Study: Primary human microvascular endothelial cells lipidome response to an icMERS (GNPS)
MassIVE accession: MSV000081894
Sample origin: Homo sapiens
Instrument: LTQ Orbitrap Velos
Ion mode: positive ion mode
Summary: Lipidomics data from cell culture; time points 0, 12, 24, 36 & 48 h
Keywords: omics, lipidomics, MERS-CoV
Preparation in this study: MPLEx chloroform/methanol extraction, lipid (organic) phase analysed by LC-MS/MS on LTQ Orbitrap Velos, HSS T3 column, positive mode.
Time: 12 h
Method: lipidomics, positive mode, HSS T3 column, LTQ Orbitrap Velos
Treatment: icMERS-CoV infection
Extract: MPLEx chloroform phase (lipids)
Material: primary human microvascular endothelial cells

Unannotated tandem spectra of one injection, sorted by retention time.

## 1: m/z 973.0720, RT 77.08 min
300.321:15 340.380:8 545.521:11 566.555:9 673.843:9 692.718:17 710.711:9 776.826:8 819.206:17 857.902:9 875.192:14 913.872:9 927.125:9 938.163:9 941.443:11 942.231:11 955.241:70 956.198:100

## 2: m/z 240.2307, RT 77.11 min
83.088:13 101.098:5 123.133:5 136.156:39 141.129:38 142.180:8 143.166:6 152.131:39 156.106:9 162.202:5 181.064:64 182.077:84 194.208:100 198.127:11 199.135:13 207.123:7 222.209:63 223.237:99

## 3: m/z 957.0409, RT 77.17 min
97.100:5 109.101:8 111.116:7 123.116:9 178.849:4 194.915:4 235.176:4 395.448:4 482.961:4 553.848:5 584.027:4 586.887:4 657.213:4 835.942:4 844.976:4 939.006:12 940.023:7 957.034:100

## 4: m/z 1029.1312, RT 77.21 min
295.053:4 314.379:3 445.911:3 591.982:4 598.133:4 742.977:3 792.690:3 861.245:4 905.123:4 931.201:3 983.655:9 994.262:6 998.993:13 1006.236:4 1010.590:19 1011.404:62 1012.163:100 1020.130:5

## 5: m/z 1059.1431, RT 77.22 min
147.190:10 173.096:31 201.126:100 280.311:12 398.680:10 475.745:10 505.079:11 514.774:10 692.437:11 721.804:13 738.285:10 751.629:10 843.666:12 920.221:13

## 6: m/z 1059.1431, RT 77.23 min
1024.212:4 1042.180:100

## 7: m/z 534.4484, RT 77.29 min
122.999:11 227.267:13 264.192:10 362.270:11 380.090:18 436.264:13 448.654:17 458.316:13 474.727:12 476.419:18 491.926:11 506.794:17 516.571:72 517.510:100 518.480:92 526.485:30 528.213:16 529.057:11

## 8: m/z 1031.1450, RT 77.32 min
351.004:3 356.376:6 370.363:7 507.616:3 542.619:4 665.383:3 826.045:3 882.085:3 891.963:3 950.217:5 962.184:3 968.459:6 971.048:3 996.079:7 1008.042:4 1011.792:3 1013.140:45 1014.147:100

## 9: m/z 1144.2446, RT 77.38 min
382.376:5 569.677:5 621.616:8 738.633:8 804.117:5 911.596:6 921.194:6 1020.120:5 1033.387:7 1075.456:5 1085.101:6 1086.069:5 1089.347:9 1090.247:5 1102.227:5 1109.478:13 1127.413:100 1128.166:8

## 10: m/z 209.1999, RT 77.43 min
139.111:12 149.075:100 166.996:62 191.066:87

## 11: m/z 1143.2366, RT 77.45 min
678.116:19 687.040:16 723.775:15 771.810:15 859.013:13 891.769:42 905.946:20 1008.551:20 1019.231:13 1067.471:18 1087.261:16 1108.466:17 1113.556:13 1121.529:14 1125.310:100 1126.335:60 1134.373:13 1136.998:20

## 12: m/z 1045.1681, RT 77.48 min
567.540:12 688.901:14 716.823:14 745.941:10 815.093:14 853.988:11 909.862:10 918.790:14 941.052:10 955.421:13 975.046:12 982.210:25 988.971:17 1009.033:27 1010.379:26 1015.289:11 1027.318:68 1028.230:100

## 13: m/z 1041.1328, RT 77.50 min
536.713:5 603.760:5 747.066:5 831.134:7 908.336:6 915.364:7 943.259:23 950.189:6 983.215:10 985.224:10 995.120:5 999.298:8 1005.287:8 1006.260:43 1010.624:5 1012.003:8 1023.185:100 1024.324:98

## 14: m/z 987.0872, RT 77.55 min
631.989:3 651.028:2 661.938:2 687.852:3 752.953:2 941.232:2 968.465:7 969.949:100 970.748:2

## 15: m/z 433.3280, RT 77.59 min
85.107:49 127.107:67 149.047:19 272.729:2 275.134:100 288.032:6 289.152:99 293.282:26 307.206:20 321.037:10 322.977:9 375.148:3 416.426:7

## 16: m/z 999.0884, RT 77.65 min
350.398:3 555.608:3 561.737:5 686.688:6 700.920:3 730.509:4 880.907:3 886.094:4 910.825:6 936.877:4 939.072:3 941.136:3 963.145:7 964.176:31 967.340:4 981.194:58 982.255:100 982.894:3

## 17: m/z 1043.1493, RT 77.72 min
225.247:4 300.340:5 422.875:4 563.575:3 577.427:3 687.777:16 715.810:10 748.939:4 762.973:5 786.283:3 790.889:9 913.782:6 990.201:4 1007.403:8 1008.281:28 1024.528:9 1025.345:40 1026.276:100

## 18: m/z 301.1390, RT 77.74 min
146.001:1 215.784:1 216.898:1 240.231:5 245.076:1 282.315:6 283.318:2 298.072:1 301.139:100

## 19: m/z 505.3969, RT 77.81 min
126.862:8 169.154:9 266.748:8 277.200:14 299.123:22 307.170:9 401.200:8 407.470:12 418.351:8 435.526:8 445.365:16 446.470:21 447.354:50 463.353:15 463.959:12 487.463:100 488.366:18 497.049:15

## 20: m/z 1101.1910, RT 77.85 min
96.038:15 130.900:14 156.973:13 165.951:12 173.095:22 201.126:100 412.497:16 517.515:14 550.982:17 854.093:15

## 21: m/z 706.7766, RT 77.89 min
282.307:37 296.313:8 310.341:5 338.416:63 339.417:12 510.686:4 538.648:27 548.691:41 549.655:6 552.727:4 576.710:100 577.709:34 578.752:31 579.707:7 594.811:24 618.755:12 662.930:4 688.799:4

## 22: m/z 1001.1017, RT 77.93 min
325.292:6 328.307:4 356.747:9 426.492:6 435.327:5 506.900:5 552.550:8 590.966:10 673.667:7 748.846:5 836.222:7 927.722:5 963.115:5 966.286:5 967.105:9 983.142:89 984.243:100 984.963:10

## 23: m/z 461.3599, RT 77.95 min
85.114:43 99.134:44 141.179:93 149.021:9 155.132:73 167.174:2 289.187:100 303.215:87 307.243:42 321.198:41 403.426:3 444.369:4

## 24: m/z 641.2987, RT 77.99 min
249.227:3 267.261:51 284.348:2 340.149:19 524.639:6 582.174:2 622.389:7 624.159:100 624.829:4

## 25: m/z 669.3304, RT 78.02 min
195.244:3 209.170:2 277.281:5 295.254:58 296.172:3 311.245:4 340.047:21 550.920:2 552.643:13 584.086:2 650.938:11 652.233:100

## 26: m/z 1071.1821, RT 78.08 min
253.248:4 370.434:6 480.539:4 622.368:4 773.050:8 837.419:4 931.693:5 951.745:4 975.000:4 1016.211:6 1036.722:4 1037.411:8 1042.505:6 1043.288:6 1053.654:26 1054.728:100 1055.404:94 1065.691:7

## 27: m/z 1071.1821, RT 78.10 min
209.163:4 253.275:2 300.287:2 366.729:4 370.368:2 715.811:3 784.136:2 801.825:2 853.930:3 933.718:3 939.100:2 987.119:2 1025.489:4 1027.265:6 1029.213:2 1036.228:5 1052.973:34 1054.094:100

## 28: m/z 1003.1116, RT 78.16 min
311.348:9 356.062:9 464.800:7 638.703:11 673.509:5 720.801:7 803.628:9 816.710:6 830.883:5 849.176:15 882.214:13 915.451:7 933.129:7 942.959:14 965.560:9 967.994:9 985.268:82 986.244:100

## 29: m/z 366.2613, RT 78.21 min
183.204:3 203.243:3 213.160:2 222.212:4 223.215:5 253.284:5 284.167:2 306.140:11 307.232:11 309.036:100 312.321:3 320.294:3 322.318:4 324.294:11 331.359:4 340.183:28 348.206:15 349.417:50

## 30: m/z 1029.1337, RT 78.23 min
1010.804:18 1012.058:100

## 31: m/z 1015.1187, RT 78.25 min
576.737:5 664.891:5 687.848:9 716.144:8 775.744:7 843.926:6 860.698:8 866.046:6 889.366:5 934.426:5 943.531:5 955.801:12 977.601:6 979.411:5 983.370:5 997.211:34 998.167:29 1015.109:100

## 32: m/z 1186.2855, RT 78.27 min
425.778:4 532.405:5 598.492:9 625.573:5 805.445:8 1019.063:5 1111.109:5 1124.456:7 1129.333:6 1130.641:20 1132.090:10 1145.210:9 1151.402:7 1152.328:5 1153.442:14 1169.247:100 1170.214:11 1186.299:17

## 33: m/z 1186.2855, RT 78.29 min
398.311:6 597.632:6 719.799:5 774.849:4 898.130:4 906.019:4 908.108:5 940.021:4 1095.300:5 1110.373:6 1133.435:11 1138.444:4 1151.465:19 1154.017:5 1168.505:26 1169.415:40 1184.240:9 1186.302:100

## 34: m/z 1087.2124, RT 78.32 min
423.445:6 546.599:11 693.862:6 734.181:7 736.774:11 801.626:6 817.154:8 821.792:10 829.629:8 850.133:7 900.041:9 1024.414:8 1031.242:15 1050.944:13 1052.255:14 1055.200:13 1069.263:47 1070.309:100

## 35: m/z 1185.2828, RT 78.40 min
429.151:5 557.254:5 600.681:4 757.631:4 763.952:4 813.779:5 916.239:7 1081.267:11 1109.740:4 1130.370:5 1132.579:7 1137.568:4 1149.590:6 1150.460:12 1167.406:37 1168.367:73 1183.710:7 1185.270:100

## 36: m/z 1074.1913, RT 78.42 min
239.286:7 307.791:6 370.921:5 625.881:7 645.487:5 647.659:7 658.784:7 662.905:7 750.531:6 854.854:7 885.990:8 890.885:8 901.503:6 1017.069:11 1028.553:6 1055.919:53 1056.626:29 1057.329:100

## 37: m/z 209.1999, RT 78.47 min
139.153:12 149.022:100 152.200:2 167.059:60 190.201:6 191.133:72

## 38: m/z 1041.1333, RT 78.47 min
102.121:5 152.973:8 217.268:6 250.177:6 253.817:6 321.236:7 333.663:6 346.747:6 363.924:5 423.125:8 619.291:7 735.117:7 1041.138:100

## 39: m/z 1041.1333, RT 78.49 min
417.434:3 569.613:3 631.773:5 661.656:3 716.823:3 741.841:4 829.731:3 842.070:3 859.261:3 915.276:4 943.154:5 957.207:5 967.164:6 981.257:8 999.069:5 1006.254:30 1023.211:41 1024.198:100

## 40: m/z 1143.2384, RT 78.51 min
1090.233:2 1125.411:12 1126.424:100

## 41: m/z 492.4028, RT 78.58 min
151.097:7 168.047:10 191.183:6 282.926:6 307.161:10 358.287:6 359.421:9 366.342:7 379.166:8 419.234:9 432.457:14 434.322:31 447.425:44 457.419:7 474.481:100 475.400:56 483.960:10 484.589:9

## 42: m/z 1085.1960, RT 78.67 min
342.413:3 460.565:3 607.347:4 631.837:3 667.605:3 699.024:3 717.930:5 871.018:5 886.074:3 931.202:3 972.040:4 987.179:3 1024.210:4 1025.402:4 1050.429:7 1065.900:3 1067.397:44 1068.301:100

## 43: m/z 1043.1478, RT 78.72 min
295.297:4 312.329:3 449.277:5 687.763:3 715.955:5 730.999:5 732.013:3 761.823:4 917.894:6 969.086:6 997.429:7 1008.274:18 1009.367:8 1013.456:5 1025.336:44 1026.249:88 1026.889:11 1043.156:100

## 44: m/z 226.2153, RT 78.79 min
57.914:12 59.088:4 138.102:16 152.188:23 153.173:9 166.133:63 168.119:18 170.178:6 180.181:87 181.154:15 183.183:5 184.182:9 185.069:16 186.185:8 193.246:35 194.246:12 208.260:100 209.238:48

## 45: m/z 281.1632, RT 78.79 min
149.023:70 150.026:92 151.027:100 221.865:14 258.723:19 276.694:13

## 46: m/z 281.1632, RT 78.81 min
149.120:11 150.139:11 151.156:18 205.113:24 206.138:62 207.086:100 224.283:2 239.022:3 245.279:3 254.272:2 263.226:16 265.297:4

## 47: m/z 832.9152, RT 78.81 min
124.999:2 184.072:100 300.324:30 338.376:20 832.918:13

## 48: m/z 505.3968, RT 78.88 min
209.149:16 255.024:15 265.255:15 280.249:11 347.269:12 361.419:16 365.359:16 393.223:21 418.252:18 421.319:11 445.508:12 448.222:16 458.343:15 473.418:18 487.474:100 488.381:86 489.184:26 497.034:43

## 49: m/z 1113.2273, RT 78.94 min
281.218:7 307.334:9 337.290:5 351.411:4 463.433:5 678.605:5 878.611:7 944.208:6 997.557:5 1010.108:5 1011.359:6 1065.162:5 1071.247:5 1077.449:7 1078.407:17 1094.339:25 1095.429:68 1096.320:100

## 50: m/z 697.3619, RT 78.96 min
311.386:6 323.315:85 339.925:19 351.342:4 467.437:2 526.049:3 550.718:3 551.475:2 559.414:4 580.801:25 623.415:3 636.052:2 636.975:5 638.456:4 639.672:11 662.596:3 679.023:8 680.237:100

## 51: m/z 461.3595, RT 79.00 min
85.087:45 99.133:46 141.111:87 149.080:12 155.142:73 167.105:2 288.006:4 289.139:97 303.108:100 307.214:44 321.221:36 403.269:4 443.356:5 444.455:4

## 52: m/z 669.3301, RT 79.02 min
181.231:4 193.230:3 277.251:16 295.334:100 311.388:3 340.018:32 435.908:3 522.764:4 552.674:25 609.864:3 611.504:3 633.473:4 650.009:8 650.717:6 651.699:43 652.387:72

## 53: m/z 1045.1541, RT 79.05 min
423.408:7 535.688:15 620.949:16 623.851:6 716.772:6 740.195:6 748.488:6 775.693:6 862.830:7 946.149:7 981.262:6 982.273:16 984.012:6 984.992:6 1004.198:8 1027.495:16 1028.229:100 1036.020:7

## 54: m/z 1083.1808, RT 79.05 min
95.083:7 173.046:6 196.833:6 386.342:6 388.468:5 420.469:6 426.395:5 507.790:6 511.260:6 546.530:7 580.357:7 620.279:7 657.080:7 697.984:6 719.918:6 784.640:7 1077.977:6 1083.180:100

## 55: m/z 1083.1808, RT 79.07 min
409.732:4 475.416:3 617.762:3 754.642:4 831.616:13 870.365:4 886.272:3 901.257:3 956.011:6 985.263:8 1010.290:3 1023.223:4 1047.470:11 1048.450:27 1065.302:40 1066.439:100 1074.704:3 1077.503:5

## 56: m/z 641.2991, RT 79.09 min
165.166:4 267.206:78 284.294:3 285.084:3 305.297:3 324.284:4 326.675:2 340.061:37 355.421:3 389.262:3 413.336:3 516.512:4 524.631:15 611.448:4 622.591:12 623.733:41 624.368:100 625.125:3

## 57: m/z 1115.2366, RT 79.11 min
252.282:6 356.365:13 356.993:4 442.459:10 443.789:5 862.947:8 866.439:5 940.811:5 1008.314:5 1034.203:5 1052.414:6 1055.728:11 1080.374:17 1082.168:4 1085.531:4 1096.288:17 1097.311:69 1098.322:100

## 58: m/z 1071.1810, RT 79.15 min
225.191:3 295.326:4 461.656:2 475.382:4 548.514:2 697.872:3 753.808:2 865.922:2 950.552:3 995.064:2 1009.543:2 1041.437:2 1052.327:11 1053.462:38 1054.262:100

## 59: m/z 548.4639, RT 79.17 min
156.939:8 179.087:9 304.973:8 311.335:16 380.363:8 387.341:8 402.114:8 446.473:11 457.318:8 458.044:8 483.701:8 488.453:9 489.679:18 490.467:71 501.538:9 521.815:8 530.724:100 531.585:70

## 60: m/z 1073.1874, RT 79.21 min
266.309:4 301.682:4 384.356:5 437.406:5 602.836:6 666.893:6 692.774:4 717.836:5 773.758:6 849.828:5 856.085:6 873.835:7 964.593:4 1027.518:4 1030.431:11 1055.092:20 1056.148:100 1056.836:7
